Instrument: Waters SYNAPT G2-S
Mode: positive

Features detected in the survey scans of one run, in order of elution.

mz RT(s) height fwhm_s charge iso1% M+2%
429.173 154 1.4e3 33 - - -
299.146 154 1.2e3 29 - - -
290.140 154 6.4e2 25 - - -
259.096 158 1.8e3 25 - - -
295.152 158 1.7e3 45 - - -
172.976 158 1.5e3 20 - - -
109.102 158 1.0e3 54 - - -
291.120 158 7.9e2 25 - - -
195.101 161 1.6e3 32 - - -
147.117 161 1.2e3 65 - - -
217.122 161 7.8e2 57 - - -
238.107 161 7.8e2 32 - - -
133.065 166 2.2e3 62 - - -
201.164 166 2.1e3 37 - - -
103.055 166 2.0e3 32 - - -
109.066 166 2.0e3 20 - - -
145.065 166 1.9e3 17 - - -
141.019 166 1.6e3 37 - - -
148.076 166 1.6e3 33 - - -
161.097 166 1.6e3 49 - - -
211.094 166 1.5e3 15 - - -
163.112 166 1.3e3 49 - - -
128.063 166 1.3e3 45 - - -
263.127 166 1.1e3 37 - - -
187.076 166 7.4e2 25 - - -
141.069 166 6.7e2 52 - - -
264.122 169 2.2e3 33 - - -
295.115 169 2.1e3 17 - - -
197.080 169 1.8e3 32 - - -
237.111 169 1.8e3 28 - - -
325.163 169 1.3e3 49 - - -
185.131 169 4.2e2 50 - - -
235.095 174 1.5e3 57 - - -
343.138 174 7.1e2 20 - - -
175.149 178 2.1e3 20 - - -
413.265 178 1.9e3 53 - - -
219.175 178 1.5e3 40 - - -
251.164 178 9.1e2 72 - - -
307.151 178 8.4e2 20 - - -
180.069 178 7.2e2 40 - - -
421.111 178 5.5e2 65 - - -
316.118 178 3.2e2 36 - - -
253.142 183 2.0e3 20 - - -
463.121 183 1.6e3 20 - - -
293.173 183 8.3e2 28 - - -
252.124 183 8.0e2 20 - - -
395.206 183 5.5e2 28 - - -
245.082 183 4.0e2 20 - - -
269.151 186 1.1e3 28 - - -
243.120 186 9.5e2 12 - - -
305.157 186 7.6e2 36 - - -
116.071 186 5.5e2 36 - - -
187.148 186 4.7e2 36 - - -
332.150 189 1.3e3 20 - - -
323.146 189 1.2e3 23 - - -
136.049 189 8.8e2 45 - - -
429.110 189 5.9e2 53 - - -
219.064 189 5.1e2 32 - - -
171.117 189 3.6e2 20 - - -
487.151 189 3.2e2 56 - - -
173.133 194 1.8e3 16 - - -
455.225 194 1.6e3 33 - - -
293.136 194 1.4e3 73 - - -
219.138 194 1.4e3 16 - - -
173.096 194 1.0e3 40 - - -
337.163 194 9.5e2 68 - - -
143.086 194 9.2e2 45 - - -
405.113 194 8.9e2 69 - - -
292.157 194 7.5e2 20 - - -
201.956 194 5.5e2 68 - - -
313.113 194 4.9e2 43 - - -
146.061 198 1.6e3 23 - - -
301.075 198 8.1e2 69 - - -
217.085 198 5.9e2 48 - - -
153.067 198 4.5e2 56 - - -
269.136 202 2.1e3 33 - - -
305.186 202 1.8e3 23 - - -
229.141 202 1.8e3 28 - - -
151.039 202 1.7e3 35 - - -
401.116 202 1.2e3 28 - - -
277.106 202 1.2e3 23 - - -
225.124 202 1.2e3 23 - - -
291.120 202 9.1e2 25 - - -
233.154 206 1.5e3 23 - - -
203.071 206 1.4e3 23 - - -
409.146 206 1.3e3 56 - - -
287.145 206 8.4e2 48 - - -
414.269 206 5.4e2 93 - - -
145.066 206 4.8e2 53 - - -
447.197 211 1.8e3 20 - - -
411.200 211 1.7e3 25 - - -
288.124 211 8.0e2 40 - - -
231.063 211 6.7e2 23 - - -
245.894 211 5.0e2 32 - - -
409.218 211 4.6e2 101 - - -
257.081 211 4.6e2 28 - - -
354.191 214 2.2e3 28 - - -
129.066 214 1.8e3 28 - - -
126.972 214 1.1e3 225 - - -
401.142 214 4.8e2 36 - - -
